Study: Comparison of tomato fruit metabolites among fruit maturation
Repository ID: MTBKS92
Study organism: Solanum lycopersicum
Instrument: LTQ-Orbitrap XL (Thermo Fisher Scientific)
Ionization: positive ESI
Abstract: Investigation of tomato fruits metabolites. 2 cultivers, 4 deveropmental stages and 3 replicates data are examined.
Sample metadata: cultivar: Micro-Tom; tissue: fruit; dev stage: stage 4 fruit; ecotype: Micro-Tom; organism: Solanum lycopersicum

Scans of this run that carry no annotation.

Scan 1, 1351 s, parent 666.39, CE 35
DOMINANT (30-100%): 605.98; 607.03 | MINOR (0-10%): 647.86; 649.11

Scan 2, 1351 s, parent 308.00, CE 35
DOMINANT (30-100%): 289.70 | INTERMEDIATE (10-30%): 248.73; 262.00; 271.98 | MINOR (0-10%): 242.86; 247.97; 266.70; 278.69; 292.28

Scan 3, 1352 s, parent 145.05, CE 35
DOMINANT (30-100%): 144.46 | MINOR (0-10%): 145.55

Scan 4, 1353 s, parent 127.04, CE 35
DOMINANT (30-100%): 126.48 | MINOR (0-10%): 127.46

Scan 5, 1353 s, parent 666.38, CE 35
DOMINANT (30-100%): 605.95; 606.92 | MINOR (0-10%): 647.92; 649.09

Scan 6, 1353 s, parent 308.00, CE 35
DOMINANT (30-100%): 113.92; 279.70; 298.81 | INTERMEDIATE (10-30%): 227.13; 244.80; 247.12; 305.79

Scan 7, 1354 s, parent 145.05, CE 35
DOMINANT (30-100%): 144.57

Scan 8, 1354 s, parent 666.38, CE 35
DOMINANT (30-100%): 605.99; 606.95 | MINOR (0-10%): 648.01

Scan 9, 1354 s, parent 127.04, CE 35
DOMINANT (30-100%): 126.56 | MINOR (0-10%): 127.49

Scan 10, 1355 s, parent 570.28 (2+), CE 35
DOMINANT (30-100%): 665.90 | INTERMEDIATE (10-30%): 294.68; 456.37; 503.87; 666.90 | MINOR (0-10%): 324.62; 398.99; 413.67; 455.56; 479.35; 480.02; 486.31; 494.86; 504.86; 560.36; 560.98; 569.91; 605.92; 618.30

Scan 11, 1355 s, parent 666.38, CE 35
DOMINANT (30-100%): 605.94; 607.04 | MINOR (0-10%): 649.00

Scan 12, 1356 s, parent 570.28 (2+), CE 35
DOMINANT (30-100%): 665.82 | INTERMEDIATE (10-30%): 294.65; 456.37; 503.88 | MINOR (0-10%): 324.53; 398.84; 413.64; 455.66; 479.29; 479.90; 494.66; 560.64; 570.20; 605.99; 618.19; 666.89

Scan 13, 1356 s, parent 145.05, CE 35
DOMINANT (30-100%): 144.52

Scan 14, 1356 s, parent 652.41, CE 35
DOMINANT (30-100%): 592.02; 593.02 | INTERMEDIATE (10-30%): 633.90 | MINOR (0-10%): 573.97; 634.95

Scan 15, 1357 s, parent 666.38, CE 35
DOMINANT (30-100%): 605.97; 607.01 | MINOR (0-10%): 649.12

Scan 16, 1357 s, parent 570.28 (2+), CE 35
DOMINANT (30-100%): 665.88 | INTERMEDIATE (10-30%): 294.55; 456.30; 503.98 | MINOR (0-10%): 324.62; 398.85; 413.81; 455.48; 479.06; 479.83; 486.34; 494.86; 503.36; 560.70; 605.97; 618.48; 666.88

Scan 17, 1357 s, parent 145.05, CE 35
DOMINANT (30-100%): 144.58

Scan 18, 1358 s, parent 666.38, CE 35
DOMINANT (30-100%): 606.93 | INTERMEDIATE (10-30%): 608.03 | MINOR (0-10%): 648.86; 649.93

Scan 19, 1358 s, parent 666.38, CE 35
DOMINANT (30-100%): 605.96; 606.97 | MINOR (0-10%): 648.99

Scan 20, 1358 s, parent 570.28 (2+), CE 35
DOMINANT (30-100%): 665.96; 666.88 | INTERMEDIATE (10-30%): 294.64; 456.52; 503.85 | MINOR (0-10%): 295.67; 324.55; 399.37; 414.11; 455.83; 457.47; 479.29; 480.14; 486.34; 495.04; 504.92; 560.93; 570.67; 605.97; 618.55; 667.95

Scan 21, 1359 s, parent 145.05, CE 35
DOMINANT (30-100%): 144.54

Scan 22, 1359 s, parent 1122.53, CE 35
DOMINANT (30-100%): 1062.01 | INTERMEDIATE (10-30%): 443.91; 503.93; 665.92; 989.99 | MINOR (0-10%): 425.95; 485.99; 605.89; 828.00; 899.98; 929.97; 959.97; 1063.05; 1104.14; 1105.23

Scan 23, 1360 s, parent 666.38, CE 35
DOMINANT (30-100%): 606.02; 606.97

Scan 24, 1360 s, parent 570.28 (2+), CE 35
DOMINANT (30-100%): 665.88 | INTERMEDIATE (10-30%): 294.56; 456.34; 503.81 | MINOR (0-10%): 324.57; 398.94; 413.31; 414.04; 455.67; 479.24; 479.89; 486.22; 494.25; 494.94; 552.44; 560.25; 560.97; 569.93; 605.89; 617.97; 667.00

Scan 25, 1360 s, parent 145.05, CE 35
DOMINANT (30-100%): 144.54

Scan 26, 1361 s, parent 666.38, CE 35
DOMINANT (30-100%): 607.00 | INTERMEDIATE (10-30%): 606.22; 608.05 | MINOR (0-10%): 648.60; 649.26

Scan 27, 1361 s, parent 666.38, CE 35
DOMINANT (30-100%): 605.93; 606.98 | MINOR (0-10%): 648.02; 649.04

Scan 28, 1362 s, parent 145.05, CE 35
DOMINANT (30-100%): 144.53

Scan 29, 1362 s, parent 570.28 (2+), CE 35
DOMINANT (30-100%): 665.90 | INTERMEDIATE (10-30%): 294.60; 456.51; 503.90; 666.89 | MINOR (0-10%): 295.68; 324.53; 413.67; 455.90; 457.47; 479.87; 486.19; 494.76; 504.94; 552.18; 560.44; 561.24; 570.05; 606.06; 618.35

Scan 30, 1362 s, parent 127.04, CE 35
DOMINANT (30-100%): 126.45 | MINOR (0-10%): 127.52

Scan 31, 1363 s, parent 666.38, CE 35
DOMINANT (30-100%): 605.94; 606.99 | MINOR (0-10%): 649.02

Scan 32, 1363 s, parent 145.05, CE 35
DOMINANT (30-100%): 126.00

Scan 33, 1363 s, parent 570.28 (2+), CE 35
DOMINANT (30-100%): 665.88 | INTERMEDIATE (10-30%): 294.56; 456.43; 503.86 | MINOR (0-10%): 324.55; 413.82; 455.65; 478.71; 479.75; 486.58; 495.06; 552.05; 552.77; 560.74; 570.12; 605.94; 618.39; 667.03

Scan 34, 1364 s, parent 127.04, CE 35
DOMINANT (30-100%): 126.58

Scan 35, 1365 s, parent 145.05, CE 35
DOMINANT (30-100%): 144.67

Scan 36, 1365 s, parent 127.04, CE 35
DOMINANT (30-100%): 126.59

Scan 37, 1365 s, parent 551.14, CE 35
DOMINANT (30-100%): 302.68; 532.57 | INTERMEDIATE (10-30%): 344.65; 514.57 | MINOR (0-10%): 326.78; 368.71; 382.71; 400.66; 410.69; 496.46

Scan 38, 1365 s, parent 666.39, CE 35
DOMINANT (30-100%): 605.97; 607.06 | MINOR (0-10%): 648.00; 648.92

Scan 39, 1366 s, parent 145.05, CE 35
DOMINANT (30-100%): 144.64

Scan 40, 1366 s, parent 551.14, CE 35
DOMINANT (30-100%): 302.73; 532.64 | INTERMEDIATE (10-30%): 344.63; 514.65 | MINOR (0-10%): 326.64; 368.67; 382.73; 400.71; 410.69

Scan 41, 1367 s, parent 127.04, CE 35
DOMINANT (30-100%): 126.59

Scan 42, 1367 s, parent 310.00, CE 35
DOMINANT (30-100%): 281.72; 292.76 | INTERMEDIATE (10-30%): 241.80; 274.75; 298.25 | MINOR (0-10%): 221.95; 251.81; 264.28

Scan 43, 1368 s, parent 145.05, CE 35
DOMINANT (30-100%): 144.58

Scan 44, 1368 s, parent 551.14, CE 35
DOMINANT (30-100%): 302.71; 532.65 | INTERMEDIATE (10-30%): 344.68; 514.68 | MINOR (0-10%): 326.82; 368.72; 382.71; 400.69; 410.75; 470.70; 496.66; 551.51

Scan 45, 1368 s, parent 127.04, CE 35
DOMINANT (30-100%): 126.61

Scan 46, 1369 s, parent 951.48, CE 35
DOMINANT (30-100%): 608.58; 626.25; 769.75; 770.47; 788.37; 932.06; 932.84; 951.54 | INTERMEDIATE (10-30%): 421.05; 428.62; 499.10; 529.73; 642.85; 646.79; 648.86; 787.37; 794.27; 821.46; 890.97; 892.10; 920.20; 934.06

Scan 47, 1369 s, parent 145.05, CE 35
DOMINANT (30-100%): 144.52

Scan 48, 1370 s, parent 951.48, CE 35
DOMINANT (30-100%): 608.46; 626.35; 770.25; 788.28; 914.37; 932.83 | INTERMEDIATE (10-30%): 428.64; 607.37; 643.74; 674.78; 680.92; 752.58; 891.33; 897.07; 930.30; 931.13; 932.23; 934.12; 941.56 | MINOR (0-10%): 446.32; 907.09; 919.80

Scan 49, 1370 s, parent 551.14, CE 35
DOMINANT (30-100%): 302.68; 532.62 | INTERMEDIATE (10-30%): 344.66; 514.59 | MINOR (0-10%): 194.63; 326.71; 368.81; 382.60; 400.67; 410.74; 470.63; 496.57; 551.38

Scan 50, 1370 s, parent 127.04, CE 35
DOMINANT (30-100%): 126.63

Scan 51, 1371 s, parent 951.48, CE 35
DOMINANT (30-100%): 788.13; 788.89; 932.72 | INTERMEDIATE (10-30%): 446.73; 607.73; 626.26; 725.55; 769.86; 770.50; 918.92; 931.75; 951.12 | MINOR (0-10%): 410.67; 428.71; 558.72; 608.72; 768.36; 771.87; 786.76; 846.65; 890.78; 934.05

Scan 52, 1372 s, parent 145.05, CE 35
DOMINANT (30-100%): 144.62

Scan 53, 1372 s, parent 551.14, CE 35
DOMINANT (30-100%): 302.67; 532.58 | INTERMEDIATE (10-30%): 344.70; 514.56 | MINOR (0-10%): 194.61; 326.77; 368.77; 382.60; 400.69; 410.77; 470.58; 551.51

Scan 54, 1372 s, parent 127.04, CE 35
DOMINANT (30-100%): 126.65

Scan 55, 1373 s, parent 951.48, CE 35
DOMINANT (30-100%): 428.98; 608.24; 769.95; 770.65; 788.60; 932.41; 946.81; 951.44 | INTERMEDIATE (10-30%): 552.08; 624.65; 626.19; 684.92; 765.62; 771.98; 793.66; 860.00; 891.40; 914.52; 916.54; 918.66; 930.89; 933.44

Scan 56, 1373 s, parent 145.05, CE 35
DOMINANT (30-100%): 144.62

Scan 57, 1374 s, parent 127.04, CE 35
DOMINANT (30-100%): 126.51

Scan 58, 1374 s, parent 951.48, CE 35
DOMINANT (30-100%): 609.80; 646.86; 679.89; 734.41; 752.44; 770.84; 771.61; 791.04; 861.45; 892.89; 915.72; 919.78; 920.52; 934.92; 948.35 | INTERMEDIATE (10-30%): 329.41; 377.54; 592.43; 644.77; 650.14; 890.20; 933.37

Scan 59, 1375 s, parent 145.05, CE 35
DOMINANT (30-100%): 144.74

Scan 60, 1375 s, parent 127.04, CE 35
DOMINANT (30-100%): 126.60
